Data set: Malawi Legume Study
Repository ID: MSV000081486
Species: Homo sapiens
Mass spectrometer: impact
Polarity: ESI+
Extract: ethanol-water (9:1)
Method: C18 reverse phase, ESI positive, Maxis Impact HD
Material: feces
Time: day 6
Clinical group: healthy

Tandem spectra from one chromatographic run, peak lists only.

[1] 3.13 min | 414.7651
87.0406 29
89.0599 86
89.0935 11
102.0710 12
124.0820 10
131.0758 9
133.0869 66
144.0509 9
155.1042 8
166.0897 12
177.1134 100
188.1032 31
199.1296 35
206.0576 12
215.0227 11
219.1220 8
221.1400 26
232.1322 9
240.1354 15
243.1285 10
265.1732 27
275.9219 9
356.1122 12
387.8509 13
395.2303 9
398.2141 13
406.2506 14
406.7557 16

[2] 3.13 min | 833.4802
75.0452 2
135.0916 2
145.8256 3
168.0468 3
178.1182 2
195.1463 3
282.1767 3
305.2490 3
322.8558 3
337.1042 5
379.9489 3
447.1036 3
502.0966 3
504.2656 3
606.0100 3
613.1400 3
633.5695 3
646.1732 4
698.1257 4
725.7120 3
732.3250 3
769.6917 3
770.4186 3
774.1048 3
793.2314 3
829.5369 10
830.5179 4
833.4783 100

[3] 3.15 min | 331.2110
149.0608 100
150.0646 9
329.1922 9
331.2125 94

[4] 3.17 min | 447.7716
89.0607 100
117.0883 11
124.0811 12
131.0703 9
133.0861 85
144.0785 27
146.0948 10
166.0918 58
177.1163 38
188.1044 59
196.0861 8
210.1181 32
221.1418 12
232.1324 42
233.1304 8
254.1477 25
276.1512 10
283.1783 8
298.1700 9
395.2268 12
417.2542 11
428.2762 20
428.7686 13
436.7794 18
437.2993 9
439.2634 87
439.7596 54
440.7638 10

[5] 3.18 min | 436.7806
89.0603 100
102.0688 12
111.0750 9
124.0866 10
133.0873 95
134.0912 8
144.0740 9
166.0960 20
177.1131 72
188.1078 19
199.1291 8
221.1438 17
232.1306 17
239.1497 8
243.0700 9
243.1549 9
265.1642 8
281.9645 8
340.7153 9
348.0768 9
349.0774 21
378.0988 40
379.0986 17
420.1496 31
420.2093 10
421.1406 12
428.7438 17
435.1454 10

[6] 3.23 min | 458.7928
89.0609 100
102.0678 11
132.0905 5
133.0875 85
144.0783 24
155.0990 14
164.1055 9
166.0925 11
176.1163 5
177.1131 43
188.0988 6
199.1278 12
203.8223 5
210.1139 7
221.1405 10
239.1519 9
243.1550 14
276.1580 6
317.7095 5
331.1723 7
335.1848 5
353.1096 7
373.1076 5
407.8375 7
415.9639 5
434.1001 5
440.8956 7
441.2704 6

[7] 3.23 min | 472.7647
89.0611 37
133.0861 18
133.1286 6
134.0939 6
144.0697 5
166.0936 27
188.1028 13
210.0312 6
232.1331 12
292.2050 5
293.0609 8
303.1752 6
332.1645 5
357.0285 6
418.1655 4
420.1954 6
447.7276 6
461.2695 10
461.7765 20
463.2596 6
469.7597 14
470.2556 11
470.7422 9
471.2494 7
472.7661 100

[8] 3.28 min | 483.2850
80.0576 5
89.0598 100
90.0630 6
102.0688 9
133.0874 65
134.0921 7
144.0793 18
146.0885 5
155.1022 8
155.1185 5
166.0915 45
177.1129 48
188.1032 39
199.1288 19
210.1163 26
221.1402 29
232.1319 14
243.1527 11
245.0130 5
254.1416 8
265.1670 13
283.1823 7
305.1640 5
337.1071 10
338.1228 4
353.2214 4
409.0283 5
481.2391 7

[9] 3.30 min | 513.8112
89.0599 82
90.0631 7
107.0714 6
133.0867 89
134.0879 10
144.0784 16
166.0923 28
177.1141 56
178.1161 8
188.1053 43
199.1266 11
210.1177 45
221.1406 29
232.1326 45
243.1588 8
254.1467 18
265.1650 7
276.1564 26
298.1694 13
462.2667 6
483.7865 6
502.8203 24
503.3177 17
505.2988 100
505.7981 57
506.3024 26
511.3512 8
513.8062 57

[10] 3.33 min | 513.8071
80.0553 10
87.0455 9
89.0589 73
102.0681 8
117.0956 8
133.0876 100
144.0787 17
155.0995 19
166.0922 16
177.1132 68
188.1048 29
199.1236 11
210.1176 14
221.1437 20
232.1290 33
254.1440 14
276.1628 11
298.1706 9
349.1891 7
435.0361 7
494.3081 12
502.8223 20
503.3200 19
505.2934 33
505.8095 20
506.3011 10
511.8413 10
513.8082 20

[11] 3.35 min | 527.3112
80.0548 6
87.0456 7
89.0609 83
90.0656 4
102.0703 8
107.0712 5
117.0914 4
124.0836 4
133.0865 100
134.0930 4
144.0785 20
155.1008 11
166.0921 29
175.0967 8
177.1135 41
188.1047 32
199.1290 13
210.1194 21
221.1372 19
232.1334 12
239.1481 4
243.1527 7
254.1452 11
265.1697 4
276.1603 6
283.1754 9
494.3043 4
527.3122 4

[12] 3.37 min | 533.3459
89.0599 71
102.0675 10
133.0862 100
144.0803 34
159.1034 8
166.0911 13
177.1130 59
178.1218 8
186.1205 10
188.1047 42
210.1195 22
221.1397 17
229.0927 10
232.1286 23
254.1477 29
265.1622 12
276.1552 12
298.1750 17
309.1911 9
481.2761 8
516.3283 13
516.8184 14
524.7931 9
524.8251 11
525.3383 21
525.3928 10
527.3136 73
527.8108 21

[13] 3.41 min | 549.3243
80.0548 7
87.0419 9
89.0600 100
90.0624 8
102.0683 13
113.0601 8
117.0924 11
124.0795 7
133.0866 91
134.0922 8
144.0791 20
166.0914 29
177.1140 67
178.1192 7
188.1020 24
199.1251 13
210.1167 35
211.1229 7
221.1422 28
232.1306 17
243.1531 21
254.1484 19
283.1817 10
298.1739 10
327.2047 7
337.1033 10
538.8489 11
549.3199 21

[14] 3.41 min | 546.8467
80.0570 14
89.0604 100
124.0803 7
133.0868 100
155.1012 7
161.1089 7
166.0921 27
168.9900 8
177.1140 34
179.0073 7
188.1059 16
199.1282 18
210.1228 11
221.1427 33
232.1305 14
233.0869 8
243.1539 14
265.1574 20
276.1601 7
298.1723 6
311.2194 7
327.2028 13
337.1038 7
435.2146 6
450.3233 9
523.2690 7
528.9553 10
546.8413 14

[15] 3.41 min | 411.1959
87.0481 3
117.0344 6
119.0499 8
145.0323 13
146.0342 4
147.0455 46
148.0508 3
177.0158 3
177.0563 100
178.0621 5
235.1475 24
261.1217 5
265.1555 20
266.1571 4
383.0909 3
393.8875 4
411.1944 32

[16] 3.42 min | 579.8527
89.0606 58
133.0872 62
134.0890 4
144.0790 13
166.0912 15
177.1152 31
188.1056 13
210.1190 15
221.1429 15
230.1584 3
232.1317 18
254.1471 14
265.1675 7
276.1588 14
283.1863 3
298.1696 7
549.3261 3
560.3499 6
568.8604 21
569.3635 14
569.8675 7
571.3387 77
571.8412 44
572.3452 18
577.3768 17
577.8782 12
579.8521 100

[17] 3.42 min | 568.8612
80.0556 5
87.0466 9
89.0605 100
111.0728 4
117.0933 5
124.0831 6
133.0869 99
134.0892 9
144.0797 21
166.0917 15
177.1144 60
178.1189 5
188.1044 25
199.1303 16
210.1175 22
221.1401 27
232.1347 15
243.1561 11
252.1704 8
254.1435 15
265.1698 11
276.1580 9
287.1797 5
295.6941 5
298.1711 4
560.3571 5
567.3143 5
568.8676 10

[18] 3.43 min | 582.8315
89.0605 17
117.0940 2
133.0873 21
144.0786 7
166.0926 8
167.0932 1
175.0998 2
177.1146 8
188.1066 5
199.1010 2
210.1199 7
221.1416 6
232.1332 6
254.1493 5
265.1709 2
276.1614 5
298.1735 3
320.1959 1
569.3292 1
571.3365 18
571.8397 12
572.3406 5
572.8557 1
579.3188 7
579.8503 20
580.3544 13
580.8543 8
582.8324 100

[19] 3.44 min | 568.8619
80.0562 4
87.0456 6
89.0603 84
102.0689 5
107.0703 4
117.0916 5
124.0819 5
133.0874 100
144.0769 12
166.0926 27
175.0969 6
177.1142 47
188.1053 14
199.1255 15
210.1198 23
221.1416 29
232.1324 29
243.1558 7
252.1772 5
254.1429 18
265.1667 9
276.1603 5
283.1765 5
317.7064 5
320.1883 5
397.2477 6
441.2795 5
568.8641 7

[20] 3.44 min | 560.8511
80.0558 13
87.0456 6
89.0598 78
91.0739 4
102.0667 11
111.0755 7
117.0899 7
124.0819 17
131.0717 8
133.0870 100
134.0915 5
146.0948 5
155.1009 27
164.1072 6
168.1097 6
177.1147 61
178.1185 6
186.1241 4
199.1254 33
221.1378 26
222.1465 5
243.1525 22
265.1700 14
309.2027 7
311.2097 6
353.2196 7
516.3259 5
560.8567 9

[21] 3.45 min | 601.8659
89.0606 42
131.0727 4
133.0876 38
134.0904 3
144.0780 9
166.0918 11
177.1145 24
188.1055 10
199.1292 4
210.1192 9
221.1406 13
232.1328 9
254.1463 11
265.1665 6
276.1586 8
298.1729 5
320.1888 3
582.3658 3
590.8759 18
591.3777 13
591.8800 4
593.3537 41
593.8574 31
594.3554 13
594.8610 3
599.3912 13
599.8927 11
601.8683 100

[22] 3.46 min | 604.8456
89.0609 15
117.0928 2
133.0868 15
134.0903 1
144.0785 6
166.0927 7
177.1134 9
188.1058 5
210.1196 7
221.1400 2
232.1320 3
254.1474 7
276.1582 4
298.1723 2
320.1864 1
375.2027 1
549.8311 1
593.3531 20
593.8559 9
594.3577 6
594.8552 1
601.3406 6
601.8677 34
602.2747 1
602.3691 21
602.8715 12
604.8464 100

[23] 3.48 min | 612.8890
80.0548 6
87.0456 9
89.0603 93
90.0647 4
117.0917 5
124.0834 9
131.0706 7
133.0872 100
134.0907 5
144.0797 19
166.0917 18
177.1144 56
188.1064 21
199.1292 10
210.1181 15
221.1417 26
232.1334 14
243.1572 14
254.1460 16
265.1687 15
276.1608 13
287.1797 4
295.6953 6
298.1759 11
397.2456 4
604.3729 5
604.8808 5
612.8852 18

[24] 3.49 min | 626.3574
87.0430 1
89.0607 12
117.0912 1
133.0878 14
144.0784 5
166.0930 4
177.1130 5
178.1158 1
188.1064 4
210.1177 3
219.1216 1
221.1421 2
232.1346 4
254.1456 2
276.1603 2
283.1762 1
287.1489 1
298.1797 2
615.3677 12
615.8711 8
616.3715 4
616.8741 1
623.0419 8
623.3496 6
623.8798 25
624.0405 3
624.3818 19
626.3582 100

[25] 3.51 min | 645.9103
87.0477 6
89.0624 29
133.0909 38
134.0956 3
144.0808 6
155.1049 3
166.0957 4
177.1190 23
178.1228 3
188.1107 4
210.1249 6
221.1488 8
232.1382 7
254.1496 6
265.1762 4
276.1667 7
298.1806 5
337.1207 3
634.9180 22
635.4180 11
635.9235 4
637.3965 34
637.8989 23
638.4013 10
638.9079 3
643.4333 23
643.9350 18
645.9115 100

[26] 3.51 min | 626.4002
80.0580 7
87.0471 6
89.0627 68
102.0713 9
117.0952 5
124.0864 10
131.0756 5
133.0907 100
134.0942 9
146.1009 6
155.1059 11
168.1140 4
175.1027 7
177.1189 56
178.1229 4
188.1074 4
199.1337 22
221.1469 35
243.1615 13
265.1743 13
309.2039 6
615.3811 13
615.8832 8
623.0580 18
623.3665 6
623.8987 24
624.0568 6
624.3983 19

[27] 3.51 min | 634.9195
80.0592 4
87.0466 9
89.0627 76
117.0949 6
124.0860 6
131.0756 4
133.0908 100
134.0955 4
144.0819 13
155.1055 5
166.0975 12
177.1185 36
188.1102 16
199.1343 6
210.1245 10
221.1464 23
232.1382 14
243.1636 6
254.1549 14
265.1736 10
276.1689 6
283.1858 5
298.1830 4
309.2041 4
317.7151 4
626.4079 5
626.9068 3
634.9166 14

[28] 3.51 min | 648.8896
89.0627 19
133.0909 18
134.0931 2
144.0836 6
166.0968 6
177.1186 11
178.1233 2
188.1101 3
210.1260 5
221.1445 3
232.1390 5
254.1516 7
265.1756 2
276.1658 4
298.1771 3
337.1162 18
338.1186 2
342.2095 2
637.3976 17
637.8989 14
638.4027 5
638.9002 2
645.3830 6
645.9106 54
646.3225 2
646.4104 34
646.9116 17
648.8896 100

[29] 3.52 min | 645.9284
87.0488 4
89.0650 23
131.0783 2
133.0946 32
144.0867 6
166.1024 8
177.1246 21
188.1159 6
210.1303 6
221.1530 7
232.1450 7
254.1598 6
265.1815 3
273.6970 4
276.1742 5
298.1887 3
309.2123 3
337.1271 4
634.9363 21
635.4411 14
635.9374 5
637.4151 34
637.9164 20
638.4163 11
638.9124 3
643.4495 28
643.9537 17
645.9285 100

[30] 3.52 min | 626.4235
80.0601 9
87.0495 16
89.0654 67
90.0707 6
102.0744 18
113.0673 4
117.0980 6
124.0887 8
133.0944 100
134.0974 6
146.1032 8
155.1099 19
175.1070 6
177.1241 69
178.1271 5
199.1388 31
221.1534 41
243.1679 22
265.1822 13
287.1954 5
309.2139 4
327.2248 4
615.4121 4
623.0715 24
623.9111 9
624.0719 6
624.4188 8
624.9135 3

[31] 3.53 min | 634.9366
87.0497 11
89.0650 88
117.0990 8
124.0885 9
131.0791 9
133.0943 100
144.0849 12
166.1014 10
175.1077 5
177.1244 46
178.1273 6
188.1166 11
199.1389 11
210.1303 12
221.1532 27
232.1430 15
243.1691 10
254.1593 13
265.1827 10
273.6958 7
274.1993 5
276.1745 7
283.1913 5
295.7106 7
298.1900 5
317.7246 5
626.4259 6
634.9387 25

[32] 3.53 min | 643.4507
87.0488 7
89.0651 72
124.0890 7
131.0770 10
133.0947 100
134.0973 5
144.0860 16
166.1008 13
177.1240 42
188.1157 7
210.1322 10
221.1520 20
232.1459 12
254.1602 15
273.6994 7
298.1890 8
419.2481 4
463.2838 4
569.3514 5
626.4240 9
626.9197 5
634.9356 43
635.4391 22
635.9412 10
637.4144 65
637.9180 27
638.4185 16
643.4499 45

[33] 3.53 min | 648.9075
87.0513 2
89.0659 18
117.0988 3
133.0945 24
134.0983 3
144.0866 5
166.1024 5
177.1224 13
188.1149 6
210.1326 4
221.1526 4
232.1455 4
254.1600 5
265.1862 2
276.1764 6
298.1866 2
337.1259 26
338.1290 5
637.4133 19
637.9185 11
638.4188 4
645.4007 6
645.9286 53
646.4297 41
646.9309 16
648.9089 100

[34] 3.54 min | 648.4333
80.0600 8
87.0500 13
89.0659 71
102.0739 7
117.0991 7
124.0899 8
131.0796 6
133.0953 100
134.0986 6
155.1103 13
175.1088 9
177.1251 73
178.1294 6
188.1176 7
199.1396 18
210.1309 8
221.1541 43
243.1688 25
265.1847 22
309.2149 8
337.1279 43
353.2435 6
637.4170 29
637.9202 17
638.4222 7
645.4062 9
645.9319 86
646.4321 46

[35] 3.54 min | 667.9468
87.0502 6
89.0658 40
131.0789 3
133.0950 50
134.1008 4
144.0867 9
155.1107 2
166.1032 9
177.1245 28
188.1182 4
210.1337 3
221.1540 7
232.1462 3
254.1603 4
265.1845 4
276.1758 5
283.1967 2
298.1945 2
656.9554 16
657.4592 8
657.9564 4
659.4341 24
659.9339 17
660.4391 8
660.9368 3
665.4680 27
665.9716 15
667.9471 100

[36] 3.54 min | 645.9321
80.0605 11
87.0503 17
89.0658 94
102.0746 9
107.0775 5
124.0885 9
131.0805 10
133.0950 100
134.0983 6
144.0884 5
146.1039 9
155.1099 13
166.1036 5
175.1089 6
177.1239 60
178.1279 5
188.1174 6
199.1397 23
221.1542 40
243.1705 24
265.1833 10
287.2014 5
634.9417 8
637.4194 12
637.9205 9
643.4576 8
643.9592 8
645.9313 37

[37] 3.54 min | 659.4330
87.0501 11
89.0659 92
117.0987 8
124.0887 7
131.0793 6
133.0951 100
134.0987 6
144.0872 13
155.1096 9
166.1013 14
175.1084 5
177.1248 61
178.1274 5
188.1157 22
199.1372 7
210.1323 13
221.1543 22
232.1470 11
243.1669 7
254.1602 15
265.1829 9
273.6961 5
276.1752 14
295.7161 4
298.1917 5
656.9531 14
657.4539 10
659.4297 18

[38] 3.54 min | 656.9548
87.0502 9
89.0658 82
102.0748 5
117.0985 5
124.0886 6
131.0784 5
133.0952 100
134.0995 8
144.0872 13
155.1098 5
166.1018 16
177.1244 48
188.1161 18
199.1397 7
210.1322 14
221.1541 24
232.1465 18
243.1680 7
254.1610 15
265.1849 11
273.6967 12
276.1758 12
295.7109 8
298.1885 5
309.2111 6
648.4351 9
648.9429 6
656.9575 22

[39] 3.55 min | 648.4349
80.0590 9
87.0492 10
89.0647 85
102.0741 12
117.0963 6
124.0878 13
131.0754 4
133.0936 100
134.0969 4
146.1021 8
155.1082 16
175.1054 9
177.1235 73
178.1275 7
199.1372 28
219.1334 5
221.1523 43
243.1668 30
265.1802 25
283.1918 4
287.1942 6
309.2089 6
337.1252 38
441.3015 4
637.9080 5
645.9279 15
646.4320 8
646.9294 5

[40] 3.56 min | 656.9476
80.0600 6
87.0497 9
89.0650 87
90.0683 5
102.0745 5
117.0974 6
124.0888 9
131.0777 7
133.0939 100
144.0853 14
166.0994 14
175.1071 7
177.1225 60
188.1144 21
199.1340 6
210.1282 14
221.1512 27
232.1423 12
243.1654 11
254.1590 14
265.1805 14
274.1976 5
276.1709 11
295.7110 8
298.1870 5
353.2421 7
648.4350 7
656.9462 25

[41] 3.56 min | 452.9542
80.0593 7
89.0646 100
124.0888 11
133.0933 72
144.0870 47
155.1104 11
166.1003 65
177.1232 51
188.1146 53
191.7785 8
207.0652 9
210.1285 33
219.1242 8
221.1495 12
232.1434 25
233.0829 7
235.8067 8
251.0981 10
254.1603 11
265.1651 10
276.1696 10
447.2784 9

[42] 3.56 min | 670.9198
87.0493 2
89.0644 20
90.0685 2
131.0781 2
133.0938 24
144.0864 7
155.1098 2
166.0980 6
177.1221 13
188.1140 6
199.1373 2
210.1288 4
221.1509 6
254.1578 6
265.1821 2
276.1725 2
298.1846 2
320.2023 2
659.4273 17
659.9276 10
660.4286 5
660.9329 2
667.4105 6
667.9396 58
668.4429 39
668.9470 21
670.9202 100

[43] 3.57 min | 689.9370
87.0467 3
89.0628 24
131.0745 2
133.0905 28
144.0827 7
146.0971 2
155.1051 3
166.0955 5
177.1184 19
178.1228 2
188.1098 3
210.1238 4
221.1455 6
232.1386 3
254.1524 3
276.1652 3
298.1776 2
678.9517 15
679.4491 10
679.9540 4
680.4464 2
681.4253 20
681.9260 16
682.4308 7
682.9323 3
687.4597 32
687.9653 20
689.9393 100

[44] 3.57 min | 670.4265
80.0578 9
87.0476 15
89.0628 70
102.0712 14
117.0968 10
124.0856 10
133.0909 100
134.0944 6
144.0834 6
146.0991 6
155.1060 9
175.1012 7
177.1182 64
178.1233 9
199.1329 21
210.1239 5
221.1467 37
243.1618 18
265.1741 18
287.1913 6
309.2020 8
397.2574 5
659.4099 18
659.9124 10
660.4164 7
667.3922 10
667.9242 46
668.4239 31

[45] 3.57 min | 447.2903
80.0577 27
87.0467 12
89.0629 93
90.0665 5
102.0710 31
111.0772 7
117.0954 4
124.0854 31
131.0751 6
133.0905 100
134.0933 7
142.0973 4
144.0834 4
146.0989 17
155.1047 30
164.1107 7
166.0961 4
168.1132 5
175.1010 3
177.1190 50
178.1219 3
188.1129 5
199.1331 11
221.1467 13
265.1752 3

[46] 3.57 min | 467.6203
89.0624 100
124.0847 12
133.0912 89
144.0828 54
166.0958 67
175.0987 9
177.1195 57
188.1099 54
199.1324 12
207.0603 9
210.1238 37
219.1237 9
221.1283 13
221.1483 23
232.1382 36
235.8046 12
251.0911 14
254.1517 19
283.1846 11

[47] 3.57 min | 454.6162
80.0573 19
87.0475 11
89.0629 100
90.0668 4
102.0713 24
111.0770 7
124.0858 25
131.0748 6
133.0909 98
134.0930 6
144.0824 23
146.0991 15
155.1046 23
164.1111 5
166.0962 27
168.1144 6
175.1029 5
177.1188 60
188.1101 19
199.1327 17
210.1254 12
221.1467 20
232.1372 5
243.1616 6
265.1721 6
283.1860 4
349.1921 4
452.9238 6

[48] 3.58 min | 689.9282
87.0467 3
89.0614 20
131.0731 2
133.0886 30
134.0925 3
144.0796 7
166.0928 4
177.1169 18
188.1093 3
199.1305 2
210.1219 3
221.1445 6
232.1351 5
254.1493 4
265.1724 3
276.1650 3
295.7011 2
298.1751 2
678.9350 14
679.3862 2
679.4421 10
679.9444 6
681.4149 21
681.9173 18
682.4195 7
687.4513 32
687.9537 18
689.9282 100

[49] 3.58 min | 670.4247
80.0566 9
87.0466 17
89.0614 86
102.0705 12
117.0931 9
124.0839 15
131.0728 5
133.0890 100
134.0922 7
146.0982 9
155.1022 10
161.1213 4
175.0981 8
177.1163 73
178.1172 6
199.1305 26
221.1442 57
243.1566 18
265.1697 23
287.1875 6
309.2020 9
353.2226 6
415.2628 4
659.9009 4
667.3766 5
667.9140 15
668.4194 8
668.9236 5

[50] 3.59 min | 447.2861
80.0563 27
87.0464 13
89.0616 92
90.0654 4
102.0698 35
107.0718 4
111.0751 6
124.0830 26
131.0733 3
133.0893 100
134.0926 4
146.0968 20
155.1031 24
164.1087 7
168.1128 8
175.0990 3
177.1161 54
178.1208 4
199.1304 12
221.1440 15
243.1570 4
265.1704 5

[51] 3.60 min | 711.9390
87.0457 4
89.0613 38
117.0929 3
131.0724 4
133.0881 38
134.0916 4
144.0799 15
155.1045 3
166.0938 5
175.1000 3
177.1155 18
188.1066 5
210.1213 4
221.1434 7
232.1349 3
254.1472 4
276.1581 3
283.1797 2
298.1737 2
700.9505 20
701.4500 12
701.9540 5
703.4286 24
703.9249 13
704.4276 9
709.4633 39
709.9633 22
711.9395 100
